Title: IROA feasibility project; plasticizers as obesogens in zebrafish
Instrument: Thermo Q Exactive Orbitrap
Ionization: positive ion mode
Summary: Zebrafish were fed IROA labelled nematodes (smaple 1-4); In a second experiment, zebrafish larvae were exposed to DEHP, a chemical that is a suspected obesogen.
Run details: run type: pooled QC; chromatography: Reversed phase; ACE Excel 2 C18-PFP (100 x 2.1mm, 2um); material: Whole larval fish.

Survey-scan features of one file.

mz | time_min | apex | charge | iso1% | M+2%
327.076 | 14.08 | 5.6e4 | 1 | 19 | -
79.018 | 14.10 | 5.5e4 | - | - | -
704.211 | 14.11 | 3.5e4 | - | - | -
84.058 | 14.11 | 4.2e4 | - | - | -
89.506 | 14.13 | 4.8e4 | - | - | -
283.224 | 14.14 | 1.7e5 | 1 | 16 | -
295.227 | 14.14 | 4.5e4 | 1 | 20 | -
366.320 | 14.15 | 2.2e5 | 1 | 19 | -
261.242 | 14.15 | 1.1e5 | 1 | 17 | -
371.277 | 14.15 | 8.8e4 | 1 | 21 | -
349.294 | 14.15 | 1.1e5 | 1 | 21 | -
300.289 | 14.15 | 5.0e4 | - | - | -
363.220 | 14.16 | 2.5e5 | 1 | 22 | 4
385.201 | 14.16 | 4.1e4 | 1 | 20 | -
271.227 | 14.16 | 4.1e4 | - | - | -
199.169 | 14.18 | 1.0e5 | 1 | 14 | -
89.506 | 14.19 | 4.4e4 | - | - | -
316.319 | 14.19 | 7.7e4 | 1 | 20 | -
255.232 | 14.20 | 9.5e4 | 1 | 17 | -
175.112 | 14.20 | 4.5e4 | - | - | -
161.096 | 14.20 | 2.9e5 | 1 | 11 | -
335.234 | 14.20 | 8.7e4 | 1 | 21 | -
337.211 | 14.20 | 8.2e4 | 1 | 20 | -
306.205 | 14.20 | 7.1e4 | 1 | 21 | -
336.215 | 14.20 | 6.9e4 | - | - | -
320.221 | 14.20 | 5.2e4 | - | - | -
163.075 | 14.20 | 4.8e4 | - | - | -
340.188 | 14.20 | 4.3e4 | 1 | 22 | -
219.606 | 14.20 | 4.2e4 | 2 | 36 | -
262.143 | 14.20 | 4.0e4 | 1 | 19 | -
181.086 | 14.20 | 4.0e4 | - | - | -
83.040 | 14.20 | 3.5e4 | - | - | -
90.507 | 14.20 | 3.3e4 | - | - | -
315.135 | 14.21 | 2.3e5 | 1 | 18 | 7
84.057 | 14.21 | 5.1e4 | - | - | -
81.521 | 14.21 | 1.9e5 | - | - | -
322.293 | 14.22 | 2.4e5 | 1 | 20 | -
327.250 | 14.22 | 1.7e5 | 1 | 21 | -
305.267 | 14.22 | 1.8e5 | 1 | 20 | -
213.185 | 14.23 | 6.3e4 | - | - | -
259.189 | 14.25 | 3.2e4 | - | - | -
90.507 | 14.25 | 3.5e4 | - | - | -
546.401 | 14.25 | 4.2e4 | 1 | 30 | -
81.521 | 14.26 | 1.6e5 | - | - | -
283.262 | 14.27 | 1.1e5 | 1 | 18 | -
163.075 | 14.29 | 9.3e4 | 1 | 9 | -
365.135 | 14.29 | 8.8e4 | 1 | 24 | -
343.154 | 14.29 | 3.5e4 | 1 | 29 | -
233.190 | 14.29 | 8.3e4 | 1 | 19 | -
218.153 | 14.29 | 7.0e4 | - | - | -
251.200 | 14.29 | 4.0e4 | 1 | 20 | -
281.247 | 14.30 | 4.3e4 | - | - | -
321.239 | 14.30 | 3.8e4 | - | - | -
81.521 | 14.31 | 1.6e5 | - | - | -
283.224 | 14.32 | 2.7e5 | 1 | 15 | -
261.242 | 14.32 | 2.3e5 | 1 | 16 | -
278.269 | 14.32 | 9.4e4 | 1 | 18 | -
502.371 | 14.32 | 5.3e4 | 1 | 30 | -
295.226 | 14.32 | 3.5e4 | 1 | 20 | -
85.076 | 14.33 | 4.3e4 | - | - | -
89.506 | 14.33 | 4.2e4 | - | - | -
81.521 | 14.34 | 1.4e5 | - | - | -
269.247 | 14.35 | 2.3e5 | 1 | 20 | -
291.229 | 14.35 | 1.1e5 | 1 | 19 | -
286.273 | 14.35 | 5.1e4 | 1 | 21 | -
79.018 | 14.36 | 4.3e4 | - | - | -
195.174 | 14.36 | 6.3e4 | 1 | 16 | -
283.262 | 14.36 | 5.9e4 | 1 | 21 | -
177.164 | 14.36 | 3.6e4 | - | - | -
458.346 | 14.38 | 9.2e4 | 1 | 27 | -
89.506 | 14.39 | 3.6e4 | - | - | -
658.507 | 14.44 | 3.2e4 | 1 | 48 | -
414.322 | 14.44 | 1.2e5 | 1 | 29 | -
419.278 | 14.44 | 6.0e4 | 1 | 25 | -
397.295 | 14.44 | 3.2e4 | 1 | 31 | -
299.200 | 14.45 | 3.9e4 | 1 | 28 | -
300.290 | 14.45 | 6.0e4 | 1 | 23 | -
241.215 | 14.45 | 4.2e4 | 1 | 16 | -
316.321 | 14.46 | 6.1e4 | - | - | -
283.262 | 14.46 | 2.4e5 | 1 | 20 | -
350.303 | 14.46 | 8.7e4 | 1 | 18 | 8
310.309 | 14.46 | 7.6e4 | 1 | 24 | -
265.252 | 14.46 | 4.6e4 | 1 | 16 | -
328.320 | 14.47 | 5.4e4 | 1 | 30 | -
90.507 | 14.47 | 3.3e4 | - | - | -
81.521 | 14.47 | 1.2e5 | - | - | -
227.199 | 14.48 | 5.8e4 | 1 | 11 | -
221.153 | 14.48 | 5.6e4 | 1 | 22 | -
614.484 | 14.49 | 7.2e4 | 1 | 34 | 11
81.520 | 14.50 | 1.2e5 | - | - | -
415.208 | 14.50 | 3.3e4 | 1 | 31 | -
370.295 | 14.51 | 1.5e5 | 1 | 25 | -
375.251 | 14.51 | 9.3e4 | 1 | 23 | -
227.128 | 14.52 | 4.9e4 | - | - | -
512.413 | 14.52 | 4.6e4 | 1 | 27 | -
90.507 | 14.52 | 3.2e4 | - | - | -
203.107 | 14.53 | 1.8e5 | 1 | 16 | -
262.143 | 14.54 | 2.9e5 | 1 | 17 | -
85.076 | 14.54 | 6.5e4 | - | - | -
161.096 | 14.54 | 5.4e4 | - | - | -
273.184 | 14.54 | 6.9e4 | 1 | 20 | -
570.457 | 14.56 | 1.1e5 | 1 | 32 | 6
350.303 | 14.57 | 6.6e4 | 1 | 23 | -
310.309 | 14.57 | 6.4e4 | 1 | 26 | -
328.320 | 14.57 | 4.2e4 | - | - | -
319.282 | 14.57 | 4.0e4 | - | - | -
341.265 | 14.57 | 3.4e4 | - | - | -
336.309 | 14.57 | 3.2e4 | - | - | -
221.153 | 14.57 | 9.3e4 | 1 | 14 | -
283.262 | 14.59 | 2.0e5 | 1 | 20 | -
468.388 | 14.59 | 6.9e4 | 1 | 25 | -
265.252 | 14.59 | 3.9e4 | - | - | -
89.506 | 14.59 | 3.4e4 | - | - | -
360.180 | 14.60 | 1.6e5 | 1 | 24 | -
85.076 | 14.60 | 1.2e5 | - | - | -
366.138 | 14.60 | 9.1e4 | - | - | -
331.223 | 14.60 | 6.1e4 | 1 | 19 | -
388.212 | 14.60 | 5.3e4 | - | - | -
105.033 | 14.60 | 3.5e4 | - | - | -
183.101 | 14.60 | 3.2e4 | - | - | -
343.154 | 14.61 | 3.2e5 | 1 | 22 | 3
297.241 | 14.61 | 1.0e5 | 1 | 21 | -
326.267 | 14.61 | 3.4e4 | 1 | 24 | -
526.431 | 14.63 | 1.8e5 | 1 | 30 | 7
85.076 | 14.63 | 7.5e4 | - | - | -
273.206 | 14.65 | 1.1e5 | 1 | 15 | -
81.521 | 14.65 | 9.6e4 | - | - | -
295.189 | 14.65 | 5.0e4 | 1 | 20 | -
443.238 | 14.65 | 8.6e4 | 1 | 29 | -
403.247 | 14.66 | 1.1e5 | 1 | 30 | -
85.076 | 14.66 | 8.2e4 | - | - | -
424.364 | 14.67 | 1.1e5 | 1 | 25 | -
429.318 | 14.67 | 3.8e4 | 1 | 28 | -
81.521 | 14.67 | 9.4e4 | - | - | -
223.096 | 14.69 | 3.5e4 | - | - | -
299.257 | 14.69 | 8.5e4 | - | - | -
482.405 | 14.70 | 2.8e5 | 1 | 29 | 6
487.357 | 14.70 | 5.4e4 | 1 | 37 | -
465.378 | 14.70 | 4.4e4 | 1 | 30 | -
212.053 | 14.71 | 4.6e4 | - | - | -
335.124 | 14.72 | 2.9e5 | 1 | 24 | 3
91.054 | 14.72 | 9.0e4 | - | - | -
358.201 | 14.73 | 5.0e4 | 1 | 22 | -
317.115 | 14.73 | 3.5e4 | - | - | -
324.217 | 14.73 | 1.1e5 | 1 | 21 | -
190.050 | 14.73 | 7.7e4 | 1 | 15 | -
83.041 | 14.73 | 3.6e4 | - | - | -
275.258 | 14.74 | 1.8e5 | 1 | 18 | -
297.239 | 14.74 | 1.4e5 | 1 | 18 | -
283.262 | 14.74 | 4.3e4 | - | - | -
84.058 | 14.74 | 5.1e4 | - | - | -
228.269 | 14.75 | 9.1e4 | 1 | 21 | -
380.335 | 14.76 | 1.9e5 | 1 | 22 | -
363.309 | 14.76 | 7.5e4 | 1 | 25 | -
385.290 | 14.76 | 6.5e4 | - | - | -
443.333 | 14.78 | 1.3e5 | 1 | 27 | 7
421.352 | 14.78 | 7.5e4 | 1 | 30 | -
213.185 | 14.79 | 5.0e4 | - | - | -
90.507 | 14.79 | 3.2e4 | - | - | -
81.521 | 14.80 | 7.8e4 | - | - | -
851.252 | 14.80 | 4.4e4 | - | - | -
228.232 | 14.81 | 1.9e5 | 1 | 17 | -
271.226 | 14.82 | 3.3e4 | - | - | -
224.062 | 14.82 | 4.9e4 | - | - | -
223.063 | 14.83 | 3.0e5 | - | - | -
371.101 | 14.83 | 2.8e5 | 1 | 35 | 17
190.071 | 14.83 | 2.3e5 | - | - | -
297.081 | 14.83 | 2.2e5 | 1 | 27 | 14
167.055 | 14.83 | 2.1e5 | - | - | -
149.045 | 14.83 | 1.5e5 | - | - | -
303.252 | 14.83 | 7.8e4 | 1 | 21 | -
508.188 | 14.83 | 6.0e4 | 1 | 43 | 28
494.173 | 14.83 | 4.4e4 | 1 | 34 | 24
336.309 | 14.84 | 2.5e5 | 1 | 19 | -
319.283 | 14.84 | 1.3e5 | 1 | 21 | -
341.265 | 14.84 | 1.1e5 | 1 | 20 | -
85.076 | 14.85 | 7.6e4 | - | - | -
852.253 | 14.85 | 3.5e4 | - | - | -
377.324 | 14.86 | 1.8e5 | 1 | 23 | 3
400.309 | 14.86 | 4.5e4 | - | - | -
210.221 | 14.87 | 4.7e4 | - | - | -
399.309 | 14.88 | 1.6e5 | - | - | -
85.076 | 14.88 | 6.7e4 | - | - | -
850.252 | 14.88 | 5.3e4 | - | - | -
238.199 | 14.89 | 8.9e4 | - | - | -
283.262 | 14.89 | 3.4e4 | - | - | -
329.210 | 14.90 | 4.3e4 | - | - | -
97.076 | 14.91 | 6.0e4 | - | - | -
81.521 | 14.94 | 7.3e4 | - | - | -
235.168 | 14.94 | 3.3e4 | - | - | -
275.258 | 14.95 | 2.0e5 | 1 | 20 | -
297.239 | 14.95 | 1.7e5 | 1 | 19 | -
292.283 | 14.95 | 1.1e5 | 1 | 19 | -
434.466 | 14.95 | 3.4e4 | - | - | -
90.507 | 14.95 | 3.3e4 | - | - | -
355.280 | 14.96 | 2.1e5 | 1 | 20 | 3
151.096 | 14.96 | 4.9e4 | - | - | -
333.299 | 14.96 | 2.3e5 | 1 | 21 | 3
299.256 | 14.97 | 1.1e5 | 1 | 19 | -
141.091 | 14.97 | 3.5e4 | - | - | -
339.289 | 14.97 | 3.8e4 | 1 | 26 | -
261.183 | 15.00 | 8.3e4 | 1 | 19 | -
74.060 | 15.03 | 1.2e5 | - | - | -
81.520 | 15.04 | 5.5e4 | - | - | -
304.248 | 15.04 | 4.8e4 | 1 | 19 | -
309.203 | 15.04 | 4.1e4 | - | - | -
433.991 | 15.04 | 3.6e4 | - | - | -
287.221 | 15.04 | 3.4e4 | - | - | -
199.169 | 15.05 | 2.8e5 | 1 | 14 | -
111.117 | 15.05 | 1.5e5 | 1 | 9 | -
403.231 | 15.06 | 1.3e5 | 1 | 25 | -
425.216 | 15.06 | 4.9e4 | 1 | 27 | -
289.273 | 15.07 | 1.1e5 | 1 | 18 | -
301.215 | 15.08 | 6.8e4 | 1 | 23 | -
311.255 | 15.08 | 1.2e5 | 1 | 15 | -
306.299 | 15.08 | 8.8e4 | - | - | -
107.070 | 15.08 | 3.8e4 | - | - | -
299.256 | 15.09 | 8.7e4 | 1 | 22 | -
255.232 | 15.09 | 4.1e4 | 1 | 20 | -
83.041 | 15.09 | 3.5e4 | - | - | -
85.076 | 15.10 | 5.8e4 | - | - | -
71.085 | 15.12 | 3.9e4 | - | - | -
349.201 | 15.13 | 2.1e5 | 1 | 23 | -
371.182 | 15.13 | 1.7e5 | 1 | 23 | -
219.065 | 15.13 | 3.8e4 | - | - | -
394.256 | 15.13 | 3.4e4 | 1 | 27 | -
366.226 | 15.13 | 8.9e4 | 1 | 26 | -
81.520 | 15.13 | 5.1e4 | - | - | -
253.215 | 15.14 | 3.3e4 | 1 | 20 | -
85.076 | 15.14 | 1.3e5 | - | - | -
433.991 | 15.16 | 4.3e4 | - | - | -
84.058 | 15.17 | 5.0e4 | - | - | -
85.076 | 15.18 | 7.0e4 | - | - | -
300.289 | 15.19 | 1.2e5 | 1 | 22 | -
253.288 | 15.20 | 5.4e4 | 1 | 22 | -
125.096 | 15.21 | 2.7e5 | 1 | 7 | -
443.238 | 15.21 | 1.4e5 | 1 | 25 | 5
438.284 | 15.21 | 9.1e4 | 1 | 25 | -
143.106 | 15.21 | 6.7e4 | - | - | -
403.247 | 15.21 | 5.6e4 | 1 | 25 | -
81.520 | 15.21 | 4.5e4 | - | - | -
312.325 | 15.23 | 4.3e4 | - | - | -
221.153 | 15.23 | 1.2e5 | 1 | 14 | -
85.076 | 15.23 | 9.8e4 | - | - | -
280.263 | 15.24 | 5.6e4 | 1 | 16 | -
90.526 | 15.26 | 1.2e5 | - | - | -
407.278 | 15.26 | 3.2e5 | 1 | 29 | 6
429.261 | 15.26 | 1.8e5 | 1 | 29 | -
452.337 | 15.26 | 3.4e4 | 1 | 28 | -
424.307 | 15.27 | 4.3e4 | 1 | 35 | -
438.379 | 15.27 | 3.6e4 | - | - | -
327.323 | 15.29 | 4.6e4 | - | - | -
85.076 | 15.30 | 1.2e5 | - | - | -
90.977 | 15.31 | 9.5e4 | - | - | -
81.520 | 15.32 | 4.0e4 | - | - | -
283.262 | 15.33 | 4.4e4 | - | - | -
97.076 | 15.35 | 6.3e4 | - | - | -
338.342 | 15.36 | 5.6e4 | 1 | 23 | -
356.351 | 15.36 | 4.6e4 | - | - | -
378.333 | 15.36 | 3.7e4 | 1 | 25 | -
394.353 | 15.37 | 5.2e4 | - | - | -
84.057 | 15.37 | 4.7e4 | - | - | -
434.466 | 15.38 | 4.5e4 | 1 | 30 | -
90.976 | 15.39 | 1.0e5 | - | - | -
227.200 | 15.39 | 3.8e4 | - | - | -
85.076 | 15.39 | 7.6e4 | - | - | -
97.076 | 15.40 | 5.5e4 | - | - | -
81.520 | 15.41 | 4.5e4 | - | - | -
84.057 | 15.41 | 4.3e4 | - | - | -
119.086 | 15.43 | 2.2e5 | 1 | 10 | -
85.076 | 15.43 | 7.9e4 | - | - | -
84.057 | 15.43 | 4.8e4 | - | - | -
356.350 | 15.43 | 4.0e4 | - | - | -
378.334 | 15.44 | 3.6e4 | 1 | 26 | -
217.159 | 15.44 | 4.7e4 | 1 | 17 | -
352.318 | 15.44 | 4.0e4 | 1 | 26 | -
83.041 | 15.44 | 3.3e4 | - | - | -
221.153 | 15.45 | 1.6e5 | 1 | 17 | -
350.325 | 15.46 | 5.8e4 | 1 | 28 | -
228.231 | 15.46 | 5.0e4 | - | - | -
85.076 | 15.47 | 9.6e4 | - | - | -
225.090 | 15.47 | 3.2e4 | - | - | -
81.520 | 15.49 | 3.5e4 | - | - | -
279.158 | 15.49 | 1.1e5 | 1 | 17 | -
459.244 | 15.49 | 4.8e4 | - | - | -
167.034 | 15.49 | 3.5e4 | - | - | -
251.047 | 15.50 | 9.3e4 | 1 | 15 | -
407.278 | 15.50 | 6.9e4 | 1 | 32 | -
429.261 | 15.50 | 6.6e4 | - | - | -
269.246 | 15.50 | 3.2e4 | - | - | -
81.520 | 15.51 | 3.7e4 | - | - | -
85.076 | 15.51 | 5.8e4 | - | - | -
90.976 | 15.53 | 1.0e5 | - | - | -
81.520 | 15.55 | 3.8e4 | - | - | -
84.058 | 15.55 | 4.4e4 | - | - | -
85.076 | 15.56 | 8.3e4 | - | - | -
90.507 | 15.57 | 3.6e4 | - | - | -
286.309 | 15.57 | 4.9e4 | 1 | 23 | -
84.057 | 15.57 | 4.6e4 | - | - | -
90.976 | 15.58 | 1.0e5 | - | - | -
289.273 | 15.58 | 4.2e4 | 1 | 14 | -
135.080 | 15.58 | 9.4e4 | - | - | -
85.076 | 15.59 | 1.1e5 | - | - | -
119.086 | 15.59 | 4.2e4 | - | - | -
81.520 | 15.59 | 3.9e4 | - | - | -
371.315 | 15.61 | 4.9e4 | - | - | -
311.294 | 15.62 | 1.0e5 | 1 | 21 | -
85.076 | 15.62 | 8.7e4 | - | - | -
328.322 | 15.62 | 3.6e4 | - | - | -
333.276 | 15.62 | 3.3e4 | - | - | -
74.060 | 15.62 | 1.3e5 | - | - | -
926.272 | 15.64 | 4.3e4 | - | - | -
90.976 | 15.66 | 1.2e5 | - | - | -
85.076 | 15.67 | 1.1e5 | - | - | -
519.136 | 15.67 | 1.2e5 | 1 | 54 | 33
223.063 | 15.68 | 1.6e5 | - | - | -
190.071 | 15.68 | 5.3e4 | - | - | -
84.058 | 15.68 | 5.2e4 | - | - | -
149.044 | 15.68 | 3.7e4 | - | - | -
559.132 | 15.68 | 2.2e5 | 1 | 53 | 38
537.148 | 15.68 | 7.9e4 | 1 | 49 | 37
297.080 | 15.68 | 4.3e4 | 1 | 30 | -
582.208 | 15.68 | 4.1e4 | 1 | 59 | 33
568.188 | 15.68 | 3.6e4 | 1 | 45 | 39
167.055 | 15.68 | 3.4e4 | - | - | -
113.071 | 15.70 | 3.9e4 | - | - | -
74.060 | 15.71 | 1.3e5 | - | - | -
71.085 | 15.71 | 5.9e4 | - | - | -
434.001 | 15.71 | 4.0e4 | - | - | -
102.074 | 15.71 | 1.3e5 | - | - | -
83.056 | 15.71 | 3.3e4 | - | - | -
85.076 | 15.73 | 1.5e5 | - | - | -
85.101 | 15.73 | 4.9e4 | - | - | -
211.132 | 15.73 | 3.2e4 | - | - | -
256.299 | 15.74 | 1.9e5 | - | - | -
90.526 | 15.74 | 1.2e5 | - | - | -
721.572 | 15.74 | 5.7e4 | - | - | -
83.080 | 15.74 | 5.4e4 | - | - | -
71.085 | 15.74 | 1.5e5 | - | - | -
235.205 | 15.74 | 7.4e4 | - | - | -
434.466 | 15.74 | 5.5e4 | - | - | -
198.863 | 15.74 | 3.9e4 | - | - | -
74.060 | 15.75 | 1.4e5 | - | - | -
84.057 | 15.75 | 8.0e4 | - | - | -
81.520 | 15.75 | 5.6e4 | - | - | -
177.114 | 15.75 | 4.7e4 | - | - | -
393.204 | 15.75 | 7.4e4 | - | - | -
925.270 | 15.75 | 4.9e4 | - | - | -
253.290 | 15.75 | 3.6e4 | - | - | -
257.302 | 15.75 | 3.3e4 | - | - | -
304.298 | 15.76 | 1.3e5 | 1 | 21 | -
74.096 | 15.76 | 7.7e4 | - | - | -
85.101 | 15.76 | 5.8e4 | - | - | -
433.992 | 15.76 | 5.4e4 | 1 | 24 | -
411.212 | 15.76 | 5.1e4 | - | - | -
325.309 | 15.76 | 5.0e4 | - | - | -
83.040 | 15.76 | 5.6e4 | - | - | -
389.267 | 15.76 | 4.4e4 | - | - | -
393.197 | 15.77 | 9.9e4 | - | - | -
113.071 | 15.77 | 3.9e4 | - | - | -
219.175 | 15.77 | 8.3e4 | - | - | -
111.091 | 15.78 | 4.2e4 | - | - | -
437.231 | 15.78 | 1.9e5 | - | - | -
356.350 | 15.78 | 7.8e4 | - | - | -
241.891 | 15.78 | 3.3e4 | - | - | -
453.242 | 15.79 | 9.6e4 | - | - | -
924.270 | 15.79 | 5.3e4 | - | - | -
926.271 | 15.79 | 4.0e4 | - | - | -
81.521 | 15.79 | 4.6e4 | - | - | -
85.076 | 15.80 | 2.4e5 | - | - | -
81.045 | 15.80 | 1.1e5 | - | - | -
113.071 | 15.80 | 3.7e4 | - | - | -
85.101 | 15.81 | 4.9e4 | - | - | -
316.282 | 15.81 | 3.3e4 | - | - | -
109.101 | 15.82 | 4.6e4 | - | - | -
83.081 | 15.82 | 4.3e4 | - | - | -
83.042 | 15.82 | 3.7e4 | - | - | -
127.111 | 15.82 | 2.0e5 | - | - | -
422.290 | 15.82 | 1.3e5 | 1 | 26 | -
405.262 | 15.83 | 1.1e5 | 1 | 32 | -
427.244 | 15.83 | 1.0e5 | 1 | 30 | -
646.538 | 15.83 | 4.6e4 | - | - | -
331.284 | 15.83 | 8.5e4 | - | - | -
85.101 | 15.83 | 4.0e4 | - | - | -
459.300 | 15.83 | 3.8e4 | 1 | 23 | -
270.277 | 15.84 | 5.0e4 | - | - | -
85.076 | 15.85 | 2.0e5 | - | - | -
476.328 | 15.85 | 3.5e4 | - | - | -
83.056 | 15.85 | 3.8e4 | - | - | -
243.186 | 15.85 | 3.6e4 | - | - | -
71.085 | 15.86 | 6.7e4 | - | - | -
85.076 | 15.87 | 1.5e5 | - | - | -
83.041 | 15.88 | 4.0e4 | - | - | -
83.081 | 15.88 | 3.9e4 | - | - | -
111.522 | 15.88 | 3.6e4 | - | - | -
109.522 | 15.88 | 1.2e5 | - | - | -
113.071 | 15.89 | 3.7e4 | - | - | -
85.076 | 15.89 | 1.3e5 | - | - | -
81.045 | 15.89 | 1.0e5 | - | - | -
90.526 | 15.89 | 9.4e4 | - | - | -
